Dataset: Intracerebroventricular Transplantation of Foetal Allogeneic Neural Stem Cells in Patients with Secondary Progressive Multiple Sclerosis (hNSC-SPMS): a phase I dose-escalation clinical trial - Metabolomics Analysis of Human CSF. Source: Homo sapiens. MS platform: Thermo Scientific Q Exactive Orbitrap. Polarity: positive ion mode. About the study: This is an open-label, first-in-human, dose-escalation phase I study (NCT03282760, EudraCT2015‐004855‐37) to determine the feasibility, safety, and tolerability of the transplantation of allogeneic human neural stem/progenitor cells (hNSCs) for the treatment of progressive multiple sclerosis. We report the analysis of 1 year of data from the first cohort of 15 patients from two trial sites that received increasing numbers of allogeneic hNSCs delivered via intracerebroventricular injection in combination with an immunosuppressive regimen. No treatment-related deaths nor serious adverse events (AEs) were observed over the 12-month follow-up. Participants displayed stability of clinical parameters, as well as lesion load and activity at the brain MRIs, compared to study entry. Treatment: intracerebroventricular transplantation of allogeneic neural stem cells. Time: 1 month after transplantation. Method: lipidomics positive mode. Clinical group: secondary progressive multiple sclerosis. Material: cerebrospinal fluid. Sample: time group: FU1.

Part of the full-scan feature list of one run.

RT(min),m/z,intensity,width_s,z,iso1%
1.57,268.0888,1.1e5,11,-,-
1.57,371.3024,9.7e4,7,-,-
1.57,176.9846,7.2e4,9,-,-
1.57,345.0670,6.8e4,11,-,-
1.57,266.0269,6.6e4,9,-,-
1.57,345.1015,6.0e4,10,-,-
1.57,339.0924,5.7e4,9,-,-
1.57,211.9900,5.7e4,7,-,-
1.57,327.0559,5.6e4,19,-,-
1.57,268.0340,5.0e4,6,-,-
1.57,177.1014,5.0e4,9,-,-
1.57,150.7309,4.1e4,5,-,-
1.57,319.0550,3.7e4,51,-,-
1.57,371.3154,2.9e4,65,-,-
1.59,286.0990,2.5e5,11,-,-
1.59,212.0805,2.4e5,10,-,-
1.59,194.0297,2.2e5,9,-,-
1.59,357.0496,2.1e5,17,1,30
1.59,170.0340,2.0e5,11,-,-
1.59,472.1019,2.0e5,9,-,-
1.59,252.0346,2.0e5,10,-,-
1.59,287.0965,1.6e5,11,-,-
1.59,253.0161,1.6e5,10,-,-
1.59,289.0759,1.3e5,10,-,-
1.59,193.0501,1.3e5,10,-,-
1.59,253.9962,1.1e5,11,-,-
1.59,374.3014,1.0e5,7,-,-
1.59,482.1358,9.9e4,12,-,-
1.59,704.2114,9.8e4,78,-,-
1.59,234.0066,9.6e4,11,-,-
1.59,134.6391,9.1e4,11,-,-
1.59,194.0703,8.7e4,7,-,-
1.59,295.1752,8.2e4,12,-,-
1.59,669.2204,8.1e4,74,-,-
1.59,206.0434,7.9e4,9,-,-
1.59,271.0654,7.9e4,11,-,-
1.59,438.6118,7.6e4,9,-,-
1.59,291.0379,7.2e4,7,-,-
1.59,239.1486,4.7e4,17,-,-
1.59,175.7691,4.6e4,5,-,-
1.59,176.0192,4.5e4,5,-,-
1.59,163.0633,4.4e4,72,-,-
1.59,186.0856,3.5e4,30,-,-
1.61,393.1046,2.5e5,6,-,-
1.61,357.2996,2.5e5,15,1,31
1.61,329.1260,2.0e5,14,-,-
1.61,331.1053,2.0e5,14,-,-
1.61,415.0874,1.6e5,15,-,-
1.61,263.2366,1.5e5,11,-,-
1.61,410.3736,1.5e5,7,-,-
1.61,433.0624,1.5e5,10,-,-
1.61,235.1176,1.2e5,7,-,-
1.61,288.0786,1.0e5,10,-,-
1.61,290.0582,6.9e4,12,-,-
1.61,166.0543,4.7e4,69,-,-
1.61,158.0487,3.6e4,15,-,-
1.63,449.0787,2.4e5,6,1,33
1.63,238.0778,1.2e5,4,-,-
1.63,239.0757,9.9e4,4,-,-
1.63,326.9652,8.4e4,11,-,-
1.63,420.3311,5.7e4,32,-,-
1.63,416.2145,5.1e4,11,-,-
1.63,245.2260,4.5e4,11,-,-
1.63,419.0850,4.2e4,7,-,-
1.63,556.4414,4.0e4,30,-,-
1.63,332.1191,3.7e4,11,-,-
1.65,373.2942,2.2e5,14,-,-
1.65,435.0546,2.0e5,5,-,-
1.65,589.3263,2.0e5,5,-,-
1.65,531.2733,1.9e5,4,-,-
1.65,361.0072,1.8e5,6,-,-
1.65,411.2502,1.3e5,14,-,-
1.65,473.0812,1.2e5,6,-,-
1.65,382.0435,1.1e5,11,-,-
1.65,431.3475,1.0e5,7,-,-
1.65,344.9758,8.7e4,10,-,-
1.65,489.0575,7.1e4,6,-,-
1.65,612.1654,3.4e4,10,-,-
1.67,390.3204,1.0e5,14,-,-
1.67,461.2889,4.3e4,45,-,-
1.69,332.3309,4.7e4,12,-,-
1.71,387.3100,2.4e5,5,-,-
1.71,427.3027,1.2e5,6,-,-
1.71,613.1452,5.4e4,5,-,-
1.71,452.3941,4.5e4,8,-,-
1.71,186.9951,4.3e4,10,-,-
1.71,611.1672,3.8e4,8,-,-
1.71,597.1801,3.7e4,9,-,-
1.71,160.0453,3.2e4,10,-,-
1.73,635.1281,1.9e5,6,1,57
1.73,595.1360,1.1e5,6,-,-
1.73,447.0994,1.1e5,9,-,-
1.73,651.1014,1.1e5,5,-,-
1.73,596.1363,7.5e4,5,-,-
1.73,228.2319,6.6e4,17,-,-
1.73,605.3214,6.2e4,8,-,-
1.73,179.0763,5.1e4,11,-,-
1.73,297.2783,4.9e4,6,-,-
1.73,361.1017,4.5e4,30,-,-
1.73,264.1715,3.9e4,12,-,-
1.73,251.2002,3.5e4,5,-,-
1.73,347.1210,3.4e4,5,-,-
1.73,249.0011,3.0e4,6,-,-
1.73,250.1775,2.8e4,9,-,-
1.73,328.0909,2.7e4,6,-,-
1.75,335.2554,8.6e4,5,-,-
1.75,299.2576,7.1e4,9,-,-
1.75,341.3050,6.5e4,12,-,-
1.75,542.1027,5.8e4,8,-,-
1.75,389.0148,5.7e4,15,-,-
1.75,209.0807,3.5e4,5,-,-
1.77,376.3177,2.4e5,6,-,-
1.77,412.3890,2.2e5,9,-,-
1.77,561.1094,5.1e4,8,-,-
1.77,201.0627,3.3e4,31,-,-
1.80,265.2522,2.0e5,5,-,-
1.80,496.3396,1.1e5,9,-,-
1.80,247.2416,7.7e4,6,-,-
1.80,512.4146,6.4e4,11,-,-
1.82,207.0266,1.4e5,21,-,-
1.82,325.0222,1.3e5,19,-,-
1.82,339.0389,1.0e5,7,-,-
1.82,248.9876,9.1e4,6,-,-
1.82,203.0762,6.6e4,63,-,-
1.82,670.2415,5.6e4,9,-,-
1.82,204.1164,3.9e4,10,-,-
1.82,203.0928,3.7e4,9,-,-
1.84,370.9045,2.5e5,6,-,-
1.84,536.1650,2.2e5,5,-,-
1.84,267.9975,1.4e5,10,-,-
1.84,375.0763,1.3e5,7,-,-
1.84,269.9774,1.2e5,17,-,-
1.84,266.9898,7.8e4,9,-,-
1.84,377.1955,7.6e4,32,-,-
1.84,222.9716,7.3e4,16,-,-
1.84,424.3631,6.8e4,14,-,-
1.84,195.1225,6.2e4,54,-,-
1.84,290.0577,6.1e4,15,-,-
1.84,705.2113,5.6e4,16,-,-
1.84,274.2734,3.5e4,15,-,-
1.84,279.2316,3.3e4,12,-,-
1.86,522.3552,9.6e4,7,-,-
1.86,173.1284,6.0e4,93,-,-
1.88,422.1336,1.4e5,9,-,-
1.90,385.2429,2.4e5,5,-,-
1.90,285.2419,2.1e5,7,-,-
1.90,303.2527,1.0e5,9,-,-
1.90,526.4311,7.9e4,21,-,-
1.90,632.1519,7.6e4,9,-,-
1.90,511.1856,6.1e4,7,-,-
1.90,198.2042,4.0e4,20,-,-
1.92,208.0316,2.6e5,9,-,-
1.92,152.0235,2.5e5,6,-,-
1.92,230.9803,2.4e5,11,-,-
1.92,213.0606,2.4e5,7,-,-
1.92,285.0267,2.3e5,7,-,-
1.92,192.9796,2.0e5,11,-,-
1.92,303.0544,1.9e5,7,-,-
1.92,170.0341,1.9e5,6,-,-
1.92,177.1248,1.9e5,6,-,-
1.92,230.9979,1.9e5,9,-,-
1.92,266.0690,1.8e5,15,-,-
1.92,265.0885,1.8e5,6,-,-
1.92,153.0032,1.8e5,6,-,-
1.92,133.0132,1.7e5,10,-,-
1.92,308.0254,1.7e5,12,-,-
1.92,265.0186,1.6e5,9,-,-
1.92,159.0326,1.6e5,49,-,-
1.92,212.0806,1.5e5,10,-,-
1.92,147.0623,1.5e5,14,-,-
1.92,239.0757,1.5e5,11,-,-
1.92,181.0709,1.5e5,5,-,-
1.92,287.0965,1.4e5,9,-,-
1.92,252.0345,1.3e5,14,-,-
1.92,345.1012,1.3e5,5,-,-
1.92,266.0866,1.2e5,9,-,-
1.92,210.0107,1.2e5,5,-,-
1.92,286.0089,1.0e5,15,-,-
1.92,134.6390,9.9e4,7,-,-
1.92,270.9748,9.8e4,13,-,-
1.92,193.0500,9.2e4,10,-,-
1.92,208.0397,9.2e4,11,-,-
1.92,194.0297,9.0e4,7,-,-
1.92,438.6107,8.8e4,9,-,-
1.92,206.0432,8.7e4,7,-,-
1.92,234.0065,8.7e4,13,-,-
1.92,463.4050,8.4e4,5,-,-
1.92,253.0164,8.3e4,10,-,-
1.92,522.2036,8.2e4,10,-,-
1.92,271.0654,7.4e4,11,-,-
1.92,545.0795,7.3e4,7,-,-
1.92,148.0649,6.0e4,20,-,-
1.92,172.1329,5.6e4,50,-,-
1.94,171.0137,1.8e5,7,-,-
1.94,433.0834,1.5e5,9,-,-
1.94,252.1480,1.4e5,7,-,-
1.94,288.0790,1.3e5,6,-,-
1.94,710.1472,1.2e5,6,-,-
1.94,254.0138,1.2e5,7,-,-
1.94,711.1447,9.5e4,6,-,-
